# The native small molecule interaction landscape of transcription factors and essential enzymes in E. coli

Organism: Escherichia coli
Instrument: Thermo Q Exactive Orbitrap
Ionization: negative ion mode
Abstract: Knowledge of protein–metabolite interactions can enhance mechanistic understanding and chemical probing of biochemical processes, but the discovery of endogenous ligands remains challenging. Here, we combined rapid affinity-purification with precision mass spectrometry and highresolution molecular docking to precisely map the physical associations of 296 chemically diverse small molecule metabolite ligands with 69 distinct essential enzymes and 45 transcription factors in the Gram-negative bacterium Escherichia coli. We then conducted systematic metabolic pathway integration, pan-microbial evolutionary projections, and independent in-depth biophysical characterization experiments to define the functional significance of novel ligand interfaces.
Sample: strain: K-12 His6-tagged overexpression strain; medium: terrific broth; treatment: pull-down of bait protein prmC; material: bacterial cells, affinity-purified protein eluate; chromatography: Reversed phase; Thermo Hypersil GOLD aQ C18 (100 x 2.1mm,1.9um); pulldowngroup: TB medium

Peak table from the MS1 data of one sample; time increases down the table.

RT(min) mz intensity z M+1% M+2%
1.90 734.734 4.9e4 - - -
1.90 673.765 4.3e4 - - -
1.90 246.903 3.7e4 - - -
1.90 378.865 3.2e4 - - -
1.90 281.878 2.9e4 - - -
1.90 567.800 2.5e4 - - -
1.92 562.798 6.5e4 - - -
1.92 312.893 4.5e4 - - -
1.92 418.857 2.6e4 - - -
1.92 346.852 2.4e4 - - -
1.92 174.949 2.0e4 - - -
1.94 182.930 1.0e5 - - -
1.94 206.911 3.1e4 - - -
1.94 166.935 2.1e4 - - -
1.96 260.879 6.1e4 - - -
1.96 206.928 5.3e4 - - -
1.96 288.895 3.0e4 - - -
1.96 668.763 2.6e4 - - -
1.96 681.752 2.4e4 - - -
1.96 750.708 2.1e4 - - -
1.96 701.749 2.1e4 - - -
1.96 312.875 2.0e4 - - -
1.96 484.829 1.9e4 - - -
1.96 260.848 1.3e4 - - -
1.98 375.868 4.8e4 - - -
1.98 366.843 4.5e4 - - -
1.98 432.815 4.1e4 - - -
1.98 856.672 2.7e4 - - -
1.98 648.767 2.6e4 - - -
1.98 180.931 2.6e4 - - -
1.98 472.808 2.3e4 - - -
1.98 636.757 2.0e4 - - -
1.98 320.872 1.5e4 - - -
1.98 575.787 1.4e4 - - -
1.98 194.876 1.4e4 - - -
2.00 116.958 1.3e5 - - -
2.00 220.886 6.3e4 - - -
2.00 326.851 5.6e4 - - -
2.00 156.951 4.8e4 - - -
2.00 538.779 2.8e4 - - -
2.00 386.845 2.2e4 - - -
2.00 578.772 1.8e4 - - -
2.00 774.727 1.6e4 - - -
2.00 118.956 1.3e4 - - -
2.03 200.941 7.8e4 - - -
2.03 280.880 2.9e4 - - -
2.03 644.744 2.7e4 - - -
2.03 962.636 2.7e4 - - -
2.03 125.899 2.0e4 - - -
2.03 165.091 1.7e4 - - -
2.03 689.739 1.2e4 - - -
2.05 160.948 5.1e4 - - -
2.05 524.821 1.5e4 - - -
2.05 1381.969 1.4e4 - - -
2.05 214.942 1.3e4 - - -
2.05 250.144 1.1e4 - - -
2.07 306.859 2.5e4 - - -
2.07 133.065 1.3e4 - - -
2.07 167.107 1.2e4 - - -
2.07 186.121 1.1e4 - - -
2.07 297.134 1.1e4 - - -
2.09 255.160 1.6e4 - - -
2.09 564.791 1.3e4 - - -
2.11 341.109 1.8e4 - - -
2.11 205.086 1.0e4 - - -
2.13 283.118 1.3e4 - - -
2.13 168.019 1.3e4 - - -
2.15 281.160 1.3e4 - - -
2.15 285.271 1.1e4 - - -
2.18 178.071 4.8e4 - - -
2.18 240.887 4.0e4 - - -
2.20 169.015 1.5e4 - - -
2.20 293.175 1.5e4 - - -
2.20 281.139 9.7e3 - - -
2.22 558.781 1.5e4 - - -
2.22 242.212 1.2e4 - - -
2.28 214.908 3.0e4 - - -
2.28 216.853 1.2e4 - - -
2.30 225.076 1.2e4 - - -
2.33 126.091 1.2e4 - - -
2.35 116.938 1.3e4 - - -
2.35 216.903 1.2e4 - - -
2.35 214.189 1.2e4 - - -
2.35 524.821 1.2e4 - - -
2.35 229.071 1.2e4 - - -
2.35 236.870 1.0e4 - - -
2.35 176.894 1.0e4 - - -
2.37 244.985 8.9e3 - - -
2.39 158.933 1.1e4 - - -
2.39 142.899 1.0e4 - - -
2.39 151.987 1.0e4 - - -
2.41 321.870 1.5e4 - - -
2.41 247.170 1.4e4 - - -
2.41 285.134 1.3e4 - - -
2.41 223.097 1.2e4 - - -
2.41 215.055 1.1e4 - - -
2.43 484.849 1.2e4 - - -
2.45 109.039 1.4e4 - - -
2.47 130.925 2.1e4 - - -
2.47 134.046 2.1e4 - - -
2.47 270.215 1.6e4 - - -
2.47 120.080 1.2e4 - - -
2.47 107.016 1.1e4 - - -
2.50 193.923 1.5e4 - - -
2.50 132.065 1.3e4 - - -
2.50 309.170 9.9e3 - - -
2.50 186.084 9.7e3 - - -
2.52 205.086 1.3e4 - - -
2.54 285.271 1.5e4 - - -
2.54 347.885 1.1e4 - - -
2.56 215.905 3.6e4 - - -
2.56 149.933 1.6e4 - - -
2.56 197.902 1.4e4 - - -
2.56 297.959 1.3e4 - - -
2.56 176.894 1.3e4 - - -
2.58 215.009 1.5e4 - - -
2.58 134.023 1.1e4 - - -
2.60 134.060 1.1e4 - - -
2.60 168.102 1.1e4 - - -
2.62 134.922 1.4e4 - - -
2.65 117.045 1.6e4 - - -
2.65 149.079 1.3e4 - - -
2.65 186.120 1.0e4 - - -
2.65 132.995 1.0e4 - - -
2.65 116.024 9.9e3 - - -
2.65 269.103 9.9e3 - - -
2.65 186.157 9.8e3 - - -
2.67 197.987 1.2e4 - - -
2.69 200.894 2.0e4 - - -
2.69 192.925 2.0e4 - - -
2.69 127.002 1.6e4 - - -
2.69 574.819 1.1e4 - - -
2.71 270.812 5.9e4 - - -
2.71 125.899 2.0e4 - - -
2.71 126.091 1.3e4 - - -
2.71 297.134 1.2e4 - - -
2.71 186.084 1.2e4 - - -
2.71 239.201 1.2e4 - - -
2.71 110.035 1.1e4 - - -
2.71 179.107 1.1e4 - - -
2.73 341.288 1.6e4 - - -
2.77 125.898 1.6e4 - - -
2.77 311.223 1.0e4 - - -
2.80 198.936 1.2e4 - - -
2.82 116.042 1.5e4 - - -
2.82 250.144 1.3e4 - - -
2.84 201.149 1.3e4 - - -
2.84 204.970 1.2e4 - - -
2.84 210.040 1.2e4 - - -
2.84 304.900 1.2e4 - - -
2.84 201.039 1.1e4 - - -
2.84 309.170 1.1e4 - - -
2.84 234.932 9.8e3 - - -
2.86 224.077 3.4e4 - - -
2.86 114.055 3.2e4 - - -
2.86 271.228 1.7e4 - - -
2.86 211.170 1.5e4 - - -
2.86 356.000 1.3e4 - - -
2.86 221.118 1.1e4 - - -
2.86 123.055 1.1e4 - - -
2.88 118.050 3.1e4 - - -
2.90 162.076 2.6e4 - - -
2.90 402.006 1.7e4 - - -
2.92 125.898 2.2e4 - - -
2.92 214.152 1.1e4 - - -
2.92 223.097 1.1e4 - - -
2.92 281.139 1.0e4 - - -
2.92 135.080 9.6e3 - - -
2.94 269.078 2.4e4 - - -
2.94 286.002 1.6e4 - - -
2.94 157.013 1.5e4 - - -
2.94 196.024 1.5e4 - - -
2.94 233.924 1.3e4 - - -
2.94 161.063 9.8e3 - - -
2.97 107.016 1.1e4 - - -
2.99 157.032 2.6e4 - - -
2.99 168.910 1.1e4 - - -
2.99 176.894 1.1e4 - - -
3.01 1381.968 1.4e4 - - -
3.07 144.054 1.4e4 - - -
3.07 718.760 1.0e4 - - -
3.09 179.107 1.1e4 - - -
3.12 181.013 1.2e4 - - -
3.12 282.947 1.2e4 - - -
3.14 116.042 1.5e4 - - -
3.14 141.029 1.5e4 - - -
3.14 249.097 1.3e4 - - -
3.14 258.134 1.3e4 - - -
3.14 297.959 1.3e4 - - -
3.14 193.050 1.2e4 - - -
3.16 132.065 1.4e4 - - -
3.16 197.987 1.3e4 - - -
3.16 239.201 1.1e4 - - -
3.18 215.111 4.4e4 - - -
3.18 215.055 1.9e4 - - -
3.18 300.018 1.6e4 - - -
3.18 313.931 1.6e4 - - -
3.18 436.844 1.3e4 - - -
3.18 118.997 1.1e4 - - -
3.20 240.123 1.7e4 - - -
3.20 247.082 1.5e4 - - -
3.20 133.065 1.4e4 - - -
3.20 165.003 1.3e4 - - -
3.22 245.066 1.4e4 - - -
3.22 117.044 1.3e4 - - -
3.24 269.176 1.3e4 - - -
3.27 125.899 5.1e4 - - -
3.27 226.108 1.4e4 - - -
3.27 285.271 1.2e4 - - -
3.29 283.155 1.6e4 - - -
3.29 330.308 1.5e4 - - -
3.29 196.024 1.4e4 - - -
3.29 304.900 1.1e4 - - -
3.29 302.985 1.1e4 - - -
3.31 128.070 2.2e4 - - -
3.31 235.118 2.0e4 - - -
3.31 237.087 1.3e4 - - -
3.31 204.087 1.2e4 - - -
3.33 508.848 1.1e4 - - -
3.35 242.103 1.7e4 - - -
3.35 261.098 1.4e4 - - -
3.35 250.144 1.4e4 - - -
3.37 191.070 1.3e4 - - -
3.39 220.146 1.2e5 - - -
3.39 216.095 1.5e4 - - -
3.39 116.024 1.2e4 - - -
3.41 402.006 1.7e4 - - -
3.41 297.134 1.2e4 - - -
3.44 188.100 1.6e4 - - -
3.44 209.118 1.6e4 - - -
3.44 133.065 1.2e4 - - -
3.46 125.899 5.1e4 - - -
3.46 199.006 1.2e4 - - -
3.46 222.040 1.2e4 - - -
3.48 134.046 2.1e4 - - -
3.48 167.107 1.5e4 - - -
3.50 152.107 3.1e4 - - -
3.50 188.092 2.9e4 - - -
3.50 150.956 2.1e4 - - -
3.50 247.118 1.5e4 - - -
3.52 180.066 2.1e4 - - -
3.52 212.092 1.5e4 - - -
3.52 144.044 1.3e4 - - -
3.54 125.034 1.8e4 - - -
3.54 195.138 1.8e4 - - -
3.54 201.149 1.4e4 - - -
3.56 146.081 3.5e4 - - -
3.56 153.966 1.5e4 - - -
3.56 234.932 1.3e4 - - -
3.59 269.176 1.3e4 - - -
3.59 149.079 1.2e4 - - -
3.59 280.880 1.2e4 - - -
3.59 309.170 1.1e4 - - -
3.61 256.082 2.7e4 - - -
3.61 319.139 2.0e4 - - -
3.61 305.124 1.9e4 - - -
3.61 231.123 1.4e4 - - -
3.63 182.045 4.9e4 - - -
3.63 118.903 2.8e4 - - -
3.63 116.906 2.6e4 - - -
3.63 158.992 2.0e4 - - -
3.63 214.942 1.3e4 - - -
3.63 293.175 1.3e4 - - -
3.67 194.081 1.3e4 - - -
3.69 270.135 1.9e4 - - -
3.71 291.145 5.4e4 - - -
3.71 293.124 3.1e4 - - -
3.71 226.071 1.8e4 - - -
3.71 233.924 1.5e4 - - -
3.71 277.165 1.4e4 - - -
3.71 245.066 1.3e4 - - -
3.76 317.124 1.8e4 - - -
3.76 169.069 1.5e4 - - -
3.78 167.034 5.2e4 - - -
3.78 226.994 2.9e4 - - -
3.78 239.067 2.3e4 - - -
3.78 137.034 2.3e4 - - -
3.78 307.139 2.3e4 - - -
3.78 150.063 1.6e4 - - -
3.78 255.160 1.3e4 - - -
3.80 116.938 2.0e4 - - -
3.80 209.154 1.4e4 - - -
3.80 283.155 1.3e4 - - -
3.84 334.150 3.9e4 - - -
3.84 275.150 2.3e4 - - -
3.84 210.040 1.6e4 - - -
3.86 162.981 2.0e4 - - -
3.86 237.134 2.0e4 - - -
3.86 195.029 1.5e4 - - -
3.86 116.042 1.2e4 - - -
3.88 171.011 1.9e4 - - -
3.88 341.288 1.6e4 - - -
3.91 151.042 1.7e4 - - -
3.91 223.097 1.4e4 - - -
3.93 215.009 1.4e4 - - -
3.93 436.845 1.3e4 - - -
3.93 141.029 1.2e4 - - -
3.95 261.098 1.7e4 - - -
3.97 652.789 1.6e4 - - -
3.99 125.899 8.8e4 - - -
3.99 210.113 3.6e4 - - -
3.99 351.166 3.3e4 - - -
3.99 259.082 1.6e4 - - -
3.99 286.002 1.5e4 - - -
3.99 211.060 1.4e4 - - -
4.01 202.108 3.5e4 - - -
4.01 325.165 3.3e4 - - -
4.01 287.150 1.6e4 - - -
4.01 214.942 1.4e4 - - -
4.03 330.308 1.3e4 - - -
4.05 166.123 3.0e4 - - -
4.05 250.072 1.9e4 - - -
4.05 196.061 1.9e4 - - -
4.08 349.186 3.0e4 - - -
4.08 269.176 1.3e4 - - -
4.08 147.047 1.3e4 - - -
4.10 331.139 2.1e4 - - -
4.10 264.908 1.8e4 - - -
4.10 157.013 1.2e4 - - -
4.12 253.083 1.2e5 - - -
4.12 214.144 3.1e4 - - -
4.12 299.113 1.7e4 - - -
4.14 309.170 4.9e4 - - -
4.14 270.215 1.6e4 - - -
4.14 468.855 1.5e4 - - -
4.16 133.065 1.5e4 - - -
4.16 167.037 1.5e4 - - -
4.18 245.139 1.6e4 - - -
4.18 141.029 1.2e4 - - -
4.20 170.035 2.5e4 - - -
4.20 171.847 1.5e4 - - -
4.20 152.985 1.4e4 - - -
4.20 191.070 1.4e4 - - -
4.22 135.047 2.2e4 - - -
4.22 405.212 2.1e4 - - -
4.22 168.102 2.0e4 - - -
4.22 327.145 1.7e4 - - -
4.22 137.096 1.5e4 - - -
4.22 215.009 1.4e4 - - -
4.22 370.873 1.3e4 - - -
4.22 271.228 1.3e4 - - -
4.22 1381.967 1.2e4 - - -
4.25 393.213 5.3e4 - - -
4.25 311.186 5.0e4 - - -
4.25 255.160 1.6e4 - - -
4.25 233.190 1.6e4 - - -
4.29 226.006 2.6e4 - - -
4.29 132.065 1.3e4 - - -
4.29 281.160 1.3e4 - - -
4.29 242.139 1.2e4 - - -
4.31 456.803 2.1e4 - - -
4.31 250.144 1.5e4 - - -
4.31 227.986 1.3e4 - - -
4.31 201.040 1.3e4 - - -
4.33 194.045 7.5e4 - - -
4.33 223.097 1.5e4 - - -
4.35 121.031 4.7e4 - - -
4.35 189.127 1.6e4 - - -
4.35 215.164 1.6e4 - - -
4.37 187.133 3.0e4 - - -
4.40 1381.968 1.5e4 - - -
4.40 261.098 1.4e4 - - -
4.42 194.988 1.9e4 - - -
4.42 409.208 1.8e4 - - -
4.42 242.103 1.6e4 - - -
4.42 181.013 1.4e4 - - -
4.42 162.981 1.4e4 - - -
4.42 204.087 1.3e4 - - -
4.42 180.102 1.3e4 - - -
4.44 207.102 1.7e4 - - -
4.44 166.043 1.7e4 - - -
4.44 196.024 1.2e4 - - -
4.46 227.004 2.0e4 - - -
4.48 198.113 1.0e5 - - -
4.48 148.039 1.3e4 - - -
4.50 125.899 1.0e5 - - -
4.50 235.072 4.7e4 - - -
4.50 359.171 2.2e4 - - -
4.50 212.092 1.7e4 - - -
4.50 209.118 1.7e4 - - -
4.50 286.002 1.5e4 - - -
4.50 305.124 1.4e4 - - -
4.54 146.986 6.2e4 - - -
4.54 370.873 1.3e4 - - -
4.59 480.852 1.3e4 - - -
4.61 232.924 1.2e5 - - -
4.61 451.254 2.9e4 - - -
4.61 210.983 2.3e4 - - -
4.61 197.902 1.8e4 - - -
4.61 233.924 1.7e4 - - -
4.61 116.960 1.5e4 - - -
4.63 226.071 5.5e4 - - -
4.63 299.113 1.6e4 - - -
4.65 257.175 2.2e4 - - -
4.65 135.047 2.0e4 - - -
4.65 214.942 1.5e4 - - -
4.67 228.160 1.1e5 - - -
4.67 207.138 6.8e4 - - -
4.67 302.985 2.4e4 - - -
4.67 271.155 1.5e4 - - -
